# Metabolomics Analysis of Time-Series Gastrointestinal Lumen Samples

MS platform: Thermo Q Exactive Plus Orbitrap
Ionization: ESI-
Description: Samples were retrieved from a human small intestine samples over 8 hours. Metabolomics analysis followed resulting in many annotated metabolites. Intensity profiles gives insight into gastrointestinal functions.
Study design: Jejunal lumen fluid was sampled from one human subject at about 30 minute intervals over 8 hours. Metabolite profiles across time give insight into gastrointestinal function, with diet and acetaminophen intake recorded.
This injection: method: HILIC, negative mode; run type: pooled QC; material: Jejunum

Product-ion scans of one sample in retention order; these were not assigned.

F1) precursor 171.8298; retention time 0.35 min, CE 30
[134.864, 958]
[136.861, 1000]
[171.830, 414]

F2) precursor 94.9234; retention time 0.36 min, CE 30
[50.695, 199]
[50.742, 157]
[51.628, 160]
[51.877, 163]
[54.872, 180]
[69.644, 172]
[70.394, 171]
[76.530, 166]
[76.968, 765]
[94.923, 1000]

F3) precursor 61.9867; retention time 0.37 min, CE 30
[61.987, 1000]

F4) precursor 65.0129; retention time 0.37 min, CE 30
[64.005, 22]
[64.944, 9]
[65.013, 1000]

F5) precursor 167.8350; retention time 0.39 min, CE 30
[132.866, 1000]
[167.835, 203]

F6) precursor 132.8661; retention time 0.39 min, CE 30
[57.731, 15]
[132.866, 1000]

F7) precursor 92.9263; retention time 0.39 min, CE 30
[50.768, 78]
[60.172, 81]
[63.282, 76]
[85.230, 87]
[92.926, 1000]

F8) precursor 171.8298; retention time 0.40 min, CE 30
[134.864, 870]
[136.861, 1000]
[171.830, 415]

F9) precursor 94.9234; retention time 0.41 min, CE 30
[57.708, 130]
[58.941, 128]
[69.133, 115]
[94.923, 1000]

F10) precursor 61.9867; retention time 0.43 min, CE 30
[61.987, 1000]

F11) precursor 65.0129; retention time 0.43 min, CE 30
[60.615, 10]
[65.013, 1000]

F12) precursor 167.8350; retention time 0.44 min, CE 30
[132.866, 1000]
[167.835, 195]

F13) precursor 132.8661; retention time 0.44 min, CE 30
[60.787, 15]
[82.215, 14]
[128.439, 16]
[132.866, 1000]

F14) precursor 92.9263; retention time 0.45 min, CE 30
[54.871, 105]
[64.419, 110]
[65.998, 100]
[68.334, 120]
[70.134, 109]
[81.518, 114]
[92.926, 1000]

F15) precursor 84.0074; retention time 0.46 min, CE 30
[54.894, 804]
[55.899, 964]
[55.999, 866]
[59.082, 843]
[61.002, 898]
[67.956, 885]
[68.890, 784]
[77.875, 812]
[78.982, 1000]
[81.003, 921]

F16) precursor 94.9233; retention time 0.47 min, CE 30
[75.874, 138]
[76.968, 189]
[94.923, 1000]

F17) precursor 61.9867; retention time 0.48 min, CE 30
[61.987, 1000]

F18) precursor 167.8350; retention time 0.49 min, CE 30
[132.866, 1000]
[167.835, 206]

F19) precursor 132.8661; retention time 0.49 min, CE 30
[58.247, 16]
[62.567, 15]
[82.524, 13]
[84.341, 14]
[91.225, 15]
[105.440, 13]
[132.866, 1000]

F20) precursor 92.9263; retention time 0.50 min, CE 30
[53.576, 92]
[64.809, 100]
[65.013, 117]
[92.926, 1000]

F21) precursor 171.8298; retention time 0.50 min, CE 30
[134.864, 919]
[136.861, 1000]
[171.830, 416]

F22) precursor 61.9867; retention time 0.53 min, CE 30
[61.987, 1000]

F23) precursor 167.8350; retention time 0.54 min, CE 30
[132.866, 1000]
[167.835, 180]

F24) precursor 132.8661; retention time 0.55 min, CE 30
[58.579, 13]
[59.181, 14]
[70.751, 15]
[79.742, 16]
[132.866, 1000]

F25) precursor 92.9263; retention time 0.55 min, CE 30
[54.227, 91]
[59.140, 91]
[61.761, 92]
[86.007, 88]
[92.926, 1000]

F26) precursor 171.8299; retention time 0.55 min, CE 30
[134.864, 906]
[136.861, 1000]
[171.830, 425]

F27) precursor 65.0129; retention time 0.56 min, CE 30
[64.005, 21]
[64.944, 11]
[65.013, 1000]

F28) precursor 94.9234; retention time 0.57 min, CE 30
[73.028, 137]
[76.968, 231]
[94.923, 1000]

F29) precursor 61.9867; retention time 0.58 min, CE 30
[61.987, 1000]

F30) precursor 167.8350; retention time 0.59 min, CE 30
[132.866, 1000]
[167.835, 220]

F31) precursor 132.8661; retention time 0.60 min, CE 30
[84.480, 17]
[87.172, 14]
[91.338, 13]
[97.354, 12]
[109.503, 15]
[132.866, 1000]

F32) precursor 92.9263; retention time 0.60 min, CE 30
[52.680, 90]
[66.840, 90]
[69.390, 111]
[70.619, 89]
[88.845, 105]
[92.926, 1000]

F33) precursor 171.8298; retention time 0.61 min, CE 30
[134.864, 1000]
[136.861, 941]
[171.830, 357]

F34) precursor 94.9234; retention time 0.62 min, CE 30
[64.904, 161]
[76.968, 785]
[86.929, 174]
[94.924, 1000]

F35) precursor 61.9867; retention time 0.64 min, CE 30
[61.987, 1000]

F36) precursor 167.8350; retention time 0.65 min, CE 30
[132.866, 1000]
[167.835, 213]

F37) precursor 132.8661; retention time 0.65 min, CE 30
[56.468, 15]
[63.304, 16]
[79.362, 15]
[93.996, 18]
[95.390, 16]
[120.681, 17]
[132.866, 1000]

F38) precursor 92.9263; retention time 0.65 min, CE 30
[56.046, 82]
[58.135, 92]
[65.337, 88]
[92.926, 1000]

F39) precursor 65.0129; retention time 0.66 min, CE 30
[64.005, 37]
[64.944, 11]
[65.013, 1000]

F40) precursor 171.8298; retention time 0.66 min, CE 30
[134.864, 977]
[136.861, 1000]
[171.830, 424]

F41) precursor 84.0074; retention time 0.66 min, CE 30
[57.713, 1000]
[72.328, 949]
[73.687, 948]

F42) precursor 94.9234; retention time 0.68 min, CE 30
[67.029, 150]
[76.968, 266]
[94.923, 1000]

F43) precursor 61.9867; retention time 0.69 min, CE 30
[61.987, 1000]

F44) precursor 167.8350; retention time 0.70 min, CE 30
[132.866, 1000]
[167.835, 186]

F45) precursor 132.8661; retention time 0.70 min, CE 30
[84.979, 15]
[132.866, 1000]

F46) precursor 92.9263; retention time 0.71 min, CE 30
[57.889, 90]
[92.926, 1000]

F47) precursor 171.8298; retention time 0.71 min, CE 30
[134.863, 992]
[136.861, 1000]
[171.830, 400]

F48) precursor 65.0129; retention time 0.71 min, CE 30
[64.005, 16]
[65.013, 1000]

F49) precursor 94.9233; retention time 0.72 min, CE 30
[52.142, 132]
[57.837, 152]
[65.439, 157]
[76.969, 348]
[94.923, 1000]

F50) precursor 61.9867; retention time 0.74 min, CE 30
[61.987, 1000]

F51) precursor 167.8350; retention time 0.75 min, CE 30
[132.866, 1000]
[167.835, 202]

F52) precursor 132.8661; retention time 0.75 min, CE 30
[50.322, 14]
[75.855, 15]
[78.508, 14]
[132.866, 1000]

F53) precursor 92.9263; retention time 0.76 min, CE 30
[58.937, 87]
[66.017, 92]
[92.926, 1000]

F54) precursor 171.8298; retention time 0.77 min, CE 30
[134.864, 990]
[136.861, 1000]
[171.830, 405]

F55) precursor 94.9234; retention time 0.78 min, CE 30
[53.641, 127]
[68.694, 140]
[71.341, 131]
[76.968, 234]
[86.466, 127]
[94.923, 1000]

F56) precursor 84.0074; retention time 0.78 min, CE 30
[59.012, 939]
[62.916, 932]
[67.059, 1000]
[80.980, 980]

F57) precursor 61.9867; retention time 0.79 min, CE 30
[61.987, 1000]

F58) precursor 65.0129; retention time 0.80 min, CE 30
[64.005, 35]
[64.944, 12]
[65.013, 1000]

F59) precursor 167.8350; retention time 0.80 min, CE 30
[132.866, 1000]
[167.835, 224]

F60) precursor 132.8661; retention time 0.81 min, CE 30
[50.199, 17]
[59.498, 14]
[79.030, 14]
[82.612, 16]
[89.465, 17]
[95.991, 16]
[105.821, 16]
[132.866, 1000]

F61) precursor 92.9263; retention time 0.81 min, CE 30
[50.051, 92]
[92.926, 1000]

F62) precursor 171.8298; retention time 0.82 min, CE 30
[134.864, 902]
[136.861, 1000]
[171.830, 342]

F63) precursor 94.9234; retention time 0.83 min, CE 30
[58.383, 116]
[76.968, 508]
[84.448, 129]
[94.923, 1000]

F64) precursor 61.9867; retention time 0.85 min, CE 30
[61.987, 1000]

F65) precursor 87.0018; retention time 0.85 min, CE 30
[63.753, 10]
[87.002, 1000]

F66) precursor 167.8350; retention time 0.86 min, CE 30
[132.866, 1000]
[167.835, 164]

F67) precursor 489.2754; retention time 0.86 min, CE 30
[283.109, 1000]

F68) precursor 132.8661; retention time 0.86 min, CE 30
[55.827, 14]
[109.773, 17]
[121.018, 15]
[132.866, 1000]

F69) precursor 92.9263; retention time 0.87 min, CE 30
[52.094, 107]
[53.086, 91]
[55.224, 100]
[58.246, 102]
[65.013, 114]
[67.391, 96]
[73.191, 108]
[92.927, 1000]

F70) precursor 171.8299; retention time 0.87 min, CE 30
[134.864, 862]
[136.861, 1000]
[171.829, 426]

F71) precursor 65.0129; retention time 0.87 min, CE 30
[59.050, 11]
[59.258, 12]
[65.013, 1000]

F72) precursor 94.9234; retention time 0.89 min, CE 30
[57.533, 142]
[62.332, 165]
[72.160, 147]
[76.968, 369]
[94.923, 1000]

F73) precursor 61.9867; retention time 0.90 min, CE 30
[61.987, 1000]

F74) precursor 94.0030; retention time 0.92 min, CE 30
[56.226, 116]
[64.005, 268]
[87.297, 115]
[94.003, 1000]

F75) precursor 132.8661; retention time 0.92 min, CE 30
[72.426, 16]
[90.102, 17]
[94.312, 17]
[114.224, 18]
[132.866, 1000]

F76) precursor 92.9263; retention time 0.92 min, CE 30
[50.024, 113]
[56.566, 112]
[56.799, 124]
[92.927, 1000]

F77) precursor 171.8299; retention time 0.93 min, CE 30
[134.864, 1000]
[136.861, 960]
[171.830, 386]

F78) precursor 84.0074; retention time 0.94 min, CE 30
[51.492, 964]
[84.008, 1000]

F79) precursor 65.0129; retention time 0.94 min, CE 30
[64.005, 18]
[65.013, 1000]

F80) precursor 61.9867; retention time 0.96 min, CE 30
[61.987, 1000]

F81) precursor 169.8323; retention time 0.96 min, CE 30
[132.866, 329]
[134.864, 1000]
[169.832, 272]

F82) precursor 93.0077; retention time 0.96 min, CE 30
[64.005, 21]
[65.013, 485]
[65.997, 136]
[93.008, 1000]

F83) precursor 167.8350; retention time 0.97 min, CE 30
[132.866, 1000]
[167.835, 197]

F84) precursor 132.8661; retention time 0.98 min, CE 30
[64.908, 17]
[68.031, 17]
[127.967, 15]
[132.866, 1000]

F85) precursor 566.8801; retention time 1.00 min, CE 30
[50.844, 134]
[81.643, 147]
[84.060, 136]
[89.822, 144]
[102.297, 131]
[131.479, 124]
[197.596, 1000]
[479.375, 160]
[484.042, 146]

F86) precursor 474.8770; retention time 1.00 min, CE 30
[175.797, 784]
[357.328, 876]
[433.076, 941]
[461.457, 1000]

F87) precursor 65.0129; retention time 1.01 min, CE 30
[64.005, 28]
[65.013, 1000]

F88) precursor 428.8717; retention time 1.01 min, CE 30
[102.076, 792]
[130.863, 839]
[247.233, 812]
[278.977, 806]
[323.227, 1000]

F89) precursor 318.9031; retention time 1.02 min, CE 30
[171.777, 256]
[197.649, 1000]
[209.515, 213]
[218.495, 248]
[304.219, 236]

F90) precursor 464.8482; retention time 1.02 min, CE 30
[145.939, 986]
[181.862, 756]
[290.049, 1000]

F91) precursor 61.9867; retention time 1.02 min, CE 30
[61.987, 1000]

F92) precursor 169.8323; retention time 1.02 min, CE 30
[132.866, 340]
[134.864, 1000]
[169.832, 301]

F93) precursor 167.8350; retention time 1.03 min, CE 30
[132.866, 1000]
[167.835, 194]

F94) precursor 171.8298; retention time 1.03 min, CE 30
[134.864, 962]
[136.861, 1000]
[171.830, 409]

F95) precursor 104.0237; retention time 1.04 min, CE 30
[71.499, 1000]
[78.284, 794]
[78.562, 862]

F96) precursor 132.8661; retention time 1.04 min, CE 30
[92.894, 16]
[132.866, 1000]

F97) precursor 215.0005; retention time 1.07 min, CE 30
[135.043, 1000]
[215.004, 723]

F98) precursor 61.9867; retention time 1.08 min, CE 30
[61.987, 1000]

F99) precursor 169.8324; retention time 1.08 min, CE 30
[132.866, 303]
[134.864, 1000]
[169.832, 270]

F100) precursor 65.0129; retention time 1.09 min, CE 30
[54.197, 12]
[65.013, 1000]
